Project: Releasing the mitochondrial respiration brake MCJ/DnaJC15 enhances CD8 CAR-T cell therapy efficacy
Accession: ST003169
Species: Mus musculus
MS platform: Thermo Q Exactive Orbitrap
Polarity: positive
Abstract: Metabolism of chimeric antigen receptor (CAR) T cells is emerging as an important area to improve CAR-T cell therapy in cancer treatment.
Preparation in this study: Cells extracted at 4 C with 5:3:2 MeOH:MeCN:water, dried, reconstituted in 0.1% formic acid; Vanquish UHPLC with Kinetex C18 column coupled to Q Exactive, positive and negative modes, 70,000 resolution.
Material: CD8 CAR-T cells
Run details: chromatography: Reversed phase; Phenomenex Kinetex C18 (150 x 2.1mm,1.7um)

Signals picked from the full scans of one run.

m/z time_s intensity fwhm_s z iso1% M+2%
92.504 228 1.5e6 2 - - -
119.528 228 1.4e6 2 - - -
95.044 228 1.4e6 2 - - -
185.983 228 1.4e6 2 - - -
478.330 228 1.4e6 2 1 28 -
182.985 228 2.8e7 3 1 5 1
141.959 228 1.2e7 3 1 3 37
110.522 228 9.0e6 6 - - -
125.986 228 6.7e6 2 - - -
109.522 228 6.2e6 2 - - -
89.008 228 3.8e6 2 - - -
130.533 228 3.7e6 1 - - -
102.536 228 3.2e6 2 - - -
181.988 228 2.0e6 2 - - -
117.960 228 1.5e6 2 - - -
400.764 228 1.5e6 2 2 49 -
287.889 228 1.4e6 2 1 14 -
133.033 228 1.4e6 1 - - -
111.020 228 1.5e8 1 1 0 8
110.020 228 9.7e7 1 1 0 93
98.512 228 2.4e7 1 - - -
81.521 228 1.9e7 2 - - -
418.748 228 1.1e7 3 2 46 -
90.526 228 1.1e7 2 - - -
410.762 228 1.0e7 2 2 41 -
167.013 228 6.7e6 2 1 6 -
122.547 228 6.5e6 2 - - -
163.991 228 3.7e6 4 1 7 -
88.509 228 3.0e6 6 - - -
90.009 228 2.8e6 7 - - -
110.521 228 2.5e6 5 - - -
118.528 228 2.2e6 2 - - -
180.990 228 2.0e6 2 - - -
68.993 228 1.9e6 4 - - -
119.014 228 1.7e6 4 - - -
98.014 228 1.7e6 2 - - -
154.990 228 1.7e7 6 1 4 -
205.017 228 3.7e6 3 1 8 -
130.522 228 3.2e6 2 - - -
399.764 228 1.6e6 2 2 34 -
110.020 229 9.8e7 2 1 0 -
102.034 229 3.8e7 2 - - -
113.964 229 1.0e7 2 1 3 -
109.023 229 6.6e6 5 - - -
89.507 229 5.1e7 2 - - -
98.512 229 2.4e7 2 - - -
91.505 229 5.4e6 2 - - -
195.993 229 2.0e6 5 - - -
167.999 229 1.9e6 1 - - -
116.524 230 2.0e6 2 - - -
126.972 230 1.4e6 3 - - -
149.988 230 1.7e6 3 - - -
110.020 230 7.6e7 4 - - -
118.528 230 1.6e6 2 - - -
89.507 231 4.2e7 2 - - -
111.020 231 4.4e7 4 - - -
90.507 231 5.6e6 2 - - -
102.034 231 1.5e7 3 - - -
89.507 231 3.9e7 4 - - -
98.512 231 1.7e7 2 - - -
94.045 232 3.1e6 2 - - -
130.534 232 1.5e6 2 - - -
98.512 232 1.8e7 4 - - -
99.512 232 3.4e6 2 - - -
81.521 233 6.6e6 3 - - -
112.018 233 7.9e6 1 - - -
113.964 233 7.6e6 3 - - -
94.045 233 2.8e6 1 - - -
98.512 234 1.3e7 1 - - -
102.034 234 9.8e6 5 - - -
99.512 234 2.8e6 8 - - -
111.020 234 1.6e7 2 - - -
282.910 234 1.9e6 8 - - -
98.512 234 1.4e7 4 - - -
112.018 234 6.3e6 1 - - -
110.020 235 4.4e7 5 - - -
89.507 235 2.6e7 2 - - -
89.507 236 2.0e7 2 - - -
98.512 237 1.0e7 1 - - -
102.034 237 7.5e6 2 - - -
111.020 238 1.0e7 1 - - -
102.034 238 7.7e6 2 - - -
110.020 239 2.3e7 2 - - -
111.020 239 8.5e6 1 - - -
102.034 239 6.9e6 2 - - -
112.018 239 3.4e6 1 - - -
110.020 239 2.6e7 4 - - -
89.507 240 1.6e7 2 - - -
98.512 240 9.6e6 2 - - -
102.034 241 6.7e6 1 - - -
111.020 241 6.5e6 1 - - -
158.961 241 2.3e6 2 - - -
99.512 241 1.4e6 1 - - -
89.507 242 1.4e7 1 - - -
102.034 242 6.6e6 1 - - -
98.512 242 9.0e6 2 - - -
110.020 242 1.9e7 1 - - -
111.020 242 6.8e6 2 1 1 -
89.507 243 1.5e7 3 - - -
81.521 243 4.2e6 4 - - -
102.034 243 6.5e6 3 - - -
111.020 243 6.4e6 1 1 1 -
110.020 244 1.8e7 3 - - -
89.507 244 1.4e7 3 - - -
98.512 245 8.9e6 1 - - -
102.034 245 5.8e6 3 - - -
110.020 246 1.5e7 4 1 0 -
89.507 246 1.3e7 1 - - -
98.512 246 8.9e6 1 - - -
111.020 246 5.0e6 1 - - -
98.512 247 8.9e6 1 - - -
111.020 247 4.9e6 2 - - -
81.521 247 3.8e6 5 - - -
98.512 247 8.4e6 1 - - -
89.507 248 1.2e7 2 - - -
102.034 248 5.5e6 3 1 1 -
81.521 248 3.9e6 2 - - -
158.961 249 1.5e7 6 1 3 -
89.507 249 1.3e7 1 - - -
199.988 249 4.3e6 16 1 5 -
113.964 250 3.7e6 2 - - -
102.034 250 4.4e6 4 - - -
89.507 250 1.2e7 1 - - -
171.993 250 3.2e6 21 - - -
158.961 251 1.5e7 18 - - -
89.507 251 1.3e7 2 - - -
186.956 251 4.1e6 26 1 3 -
110.020 251 1.3e7 1 - - -
130.967 251 1.8e6 17 - - -
110.020 251 1.3e7 3 - - -
176.972 252 1.6e6 24 - - -
89.507 252 1.2e7 1 - - -
102.034 253 4.3e6 3 - - -
81.521 253 3.6e6 4 - - -
98.512 254 9.9e6 2 - - -
113.964 255 3.9e6 2 - - -
98.512 255 1.1e7 1 - - -
102.034 255 3.6e6 2 - - -
110.020 256 1.2e7 2 - - -
98.512 257 1.1e7 2 - - -
90.526 257 3.3e6 1 - - -
89.507 257 1.3e7 4 - - -
113.964 257 4.0e6 6 - - -
102.034 257 3.2e6 1 - - -
111.020 257 2.8e6 2 - - -
89.507 257 1.3e7 1 - - -
110.020 258 1.1e7 4 1 0 -
81.521 258 3.3e6 4 - - -
98.512 258 1.1e7 1 - - -
102.034 258 3.2e6 1 - - -
90.526 258 3.0e6 1 - - -
98.512 258 1.1e7 1 - - -
89.507 259 1.4e7 1 - - -
102.034 259 3.1e6 6 - - -
89.507 260 1.4e7 2 - - -
81.521 260 3.3e6 6 - - -
98.512 261 1.2e7 4 - - -
89.507 261 1.4e7 2 1 3 -
90.526 262 3.5e6 9 - - -
89.507 262 1.4e7 1 1 3 -
113.964 262 4.1e6 2 - - -
110.020 262 1.0e7 3 1 0 -
89.507 264 1.4e7 2 1 0 -
98.512 264 1.2e7 3 - - -
89.507 265 1.4e7 4 - - -
98.512 265 1.2e7 4 - - -
113.964 267 3.9e6 4 - - -
81.521 267 3.2e6 1 - - -
90.526 267 3.5e6 5 - - -
98.512 268 1.1e7 1 - - -
81.521 269 3.1e6 4 - - -
89.507 270 1.3e7 3 - - -
110.020 270 6.9e6 2 - - -
110.020 270 6.9e6 5 - - -
113.964 270 3.4e6 7 - - -
89.507 271 1.3e7 1 - - -
89.507 271 1.2e7 1 - - -
89.507 272 1.3e7 1 1 4 -
81.521 272 2.7e6 3 - - -
110.020 273 5.8e6 1 - - -
98.512 274 1.1e7 4 - - -
89.507 274 1.2e7 3 - - -
90.526 275 3.4e6 7 - - -
98.512 275 1.1e7 2 1 0 5
110.020 275 5.4e6 4 - - -
113.964 277 2.8e6 1 - - -
89.507 277 1.2e7 1 - - -
90.526 277 3.3e6 2 - - -
98.512 278 1.1e7 3 - - -
89.507 278 1.1e7 1 - - -
89.507 278 1.1e7 1 - - -
89.507 280 1.1e7 2 - - -
89.507 281 1.1e7 1 - - -
98.512 281 1.0e7 1 - - -
113.964 281 2.7e6 5 - - -
81.521 281 2.7e6 4 - - -
90.526 281 3.3e6 3 - - -
98.512 282 9.9e6 1 - - -
89.507 282 1.1e7 2 - - -
98.512 282 9.6e6 2 - - -
110.020 283 3.8e6 2 - - -
89.507 284 1.0e7 3 - - -
81.521 284 2.8e6 8 - - -
98.512 285 9.0e6 1 1 12 -
90.526 285 3.3e6 8 - - -
141.959 285 2.8e6 51 - - -
89.507 285 9.6e6 2 - - -
113.964 285 2.4e6 2 - - -
98.512 286 9.1e6 1 - - -
89.507 287 9.2e6 1 - - -
113.964 288 2.2e6 4 - - -
98.512 288 8.6e6 1 - - -
89.507 289 9.1e6 1 - - -
98.512 289 8.7e6 2 - - -
141.959 289 2.8e6 6 - - -
89.507 289 8.9e6 1 - - -
98.512 290 8.2e6 2 - - -
89.507 290 8.7e6 4 - - -
113.964 290 2.1e6 5 - - -
81.521 291 2.7e6 6 - - -
89.507 291 8.4e6 1 - - -
98.512 291 8.0e6 1 - - -
98.512 292 8.1e6 1 - - -
110.020 292 2.9e6 4 - - -
98.512 292 7.8e6 2 - - -
98.512 293 7.8e6 1 - - -
89.507 294 8.3e6 4 - - -
90.526 294 3.0e6 2 - - -
98.512 295 7.7e6 1 - - -
113.964 295 1.9e6 2 - - -
90.526 297 3.1e6 2 - - -
81.521 298 2.5e6 3 - - -
